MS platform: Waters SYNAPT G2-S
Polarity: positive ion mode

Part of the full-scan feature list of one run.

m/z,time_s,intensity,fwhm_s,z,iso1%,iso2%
441.327,839,8.5e2,38,-,-,-
124.080,841,5.2e3,82,-,-,-
153.107,841,4.4e3,96,1,11,-
109.069,841,1.8e3,70,-,-,-
176.087,841,1.3e3,65,-,-,-
204.119,841,1.1e3,46,-,-,-
189.108,841,7.8e2,70,-,-,-
107.053,841,7.3e2,72,-,-,-
163.092,843,2.7e3,83,1,12,-
165.107,843,2.3e3,76,-,-,-
161.076,843,1.5e3,74,-,-,-
188.087,843,1.2e3,38,-,-,-
202.104,843,1.1e3,44,-,-,-
206.135,843,9.9e2,63,-,-,-
712.540,843,9.9e2,6,-,-,-
135.060,843,9.5e2,46,-,-,-
663.476,843,8.7e2,23,1,66,-
95.053,843,8.2e2,36,-,-,-
722.568,843,8.0e2,36,-,-,-
218.150,843,7.8e2,19,-,-,-
219.131,843,6.8e2,48,-,-,-
126.095,845,2.3e3,93,-,-,-
178.103,845,2.0e3,67,-,-,-
140.112,845,1.1e3,27,-,-,-
162.096,845,8.7e2,63,-,-,-
442.309,845,7.7e2,17,-,-,-
796.642,847,4.7e3,19,1,54,13
122.064,847,3.2e3,78,-,-,-
136.080,847,2.9e3,82,-,-,-
229.115,847,8.5e2,29,-,-,-
717.585,847,7.1e2,63,1,51,-
152.111,850,1.2e3,73,-,-,-
734.567,850,8.3e2,17,-,-,-
846.676,850,7.8e2,15,-,-,-
164.112,850,7.6e2,113,-,-,-
703.568,850,7.4e2,40,1,58,-
949.769,850,7.4e2,23,-,-,-
165.070,850,7.2e2,19,-,-,-
635.506,852,1.5e3,40,2,56,-
284.236,854,7.8e2,31,-,-,-
697.672,854,7.1e2,13,-,-,-
733.561,856,2.2e3,32,1,43,-
540.457,856,1.1e3,6,-,-,-
584.487,856,1.1e3,13,-,-,-
458.281,856,9.4e2,31,-,-,-
705.527,858,2.0e3,25,-,-,-
761.595,858,1.1e3,56,1,62,-
485.307,858,8.3e2,19,-,-,-
355.071,858,8.1e2,19,-,-,-
663.481,858,7.8e2,19,1,58,-
391.345,860,2.5e3,10,-,-,-
947.768,860,2.3e3,33,1,61,-
666.658,860,1.4e3,19,1,35,-
931.792,860,1.4e3,46,-,-,-
435.374,860,1.3e3,7,-,-,-
840.320,860,1.3e3,27,-,-,-
216.832,860,9.7e2,17,-,-,-
485.312,860,8.4e2,29,-,-,-
429.302,860,8.1e2,8,-,-,-
473.310,860,8.1e2,8,-,-,-
505.193,863,1.8e3,30,-,-,-
369.300,863,1.4e3,8,-,-,-
385.274,863,1.0e3,10,-,-,-
400.345,863,9.9e2,10,-,-,-
182.185,863,9.6e2,25,-,-,-
693.547,863,7.3e2,27,2,97,-
719.545,865,2.5e3,19,1,45,-
691.512,865,1.8e3,27,1,40,-
182.184,865,1.0e3,65,-,-,-
747.574,865,9.3e2,29,1,52,-
797.189,865,8.0e2,13,-,-,-
200.858,865,7.9e2,17,-,-,-
698.613,865,7.5e2,83,-,-,-
258.897,865,7.3e2,8,-,-,-
522.608,866,2.7e3,14,1,45,-
839.319,866,2.1e3,23,-,-,-
635.496,866,8.5e2,16,-,-,-
693.555,866,8.0e2,19,2,89,-
761.605,866,7.4e2,35,-,-,-
242.922,866,7.2e2,15,-,-,-
90.969,866,6.9e2,14,-,-,-
523.608,868,1.4e3,8,-,-,-
229.138,868,9.3e2,31,-,-,-
677.494,868,8.4e2,85,-,-,-
689.492,868,7.0e2,7,-,-,-
122.917,870,7.7e2,19,-,-,-
721.539,870,6.8e2,23,-,-,-
338.342,872,7.4e3,9,1,25,-
752.612,872,2.8e3,12,1,39,14
621.393,872,7.7e2,17,-,-,-
99.961,874,3.3e3,11,-,-,-
99.505,874,1.8e3,13,-,-,-
143.952,874,1.8e3,11,-,-,-
101.957,874,1.3e3,11,-,-,-
177.108,874,9.2e2,13,-,-,-
245.877,874,8.4e2,9,-,-,-
138.974,874,7.4e2,9,-,-,-
98.954,877,4.4e4,9,-,-,-
139.981,877,3.0e4,9,-,-,-
84.952,877,2.2e4,7,-,-,-
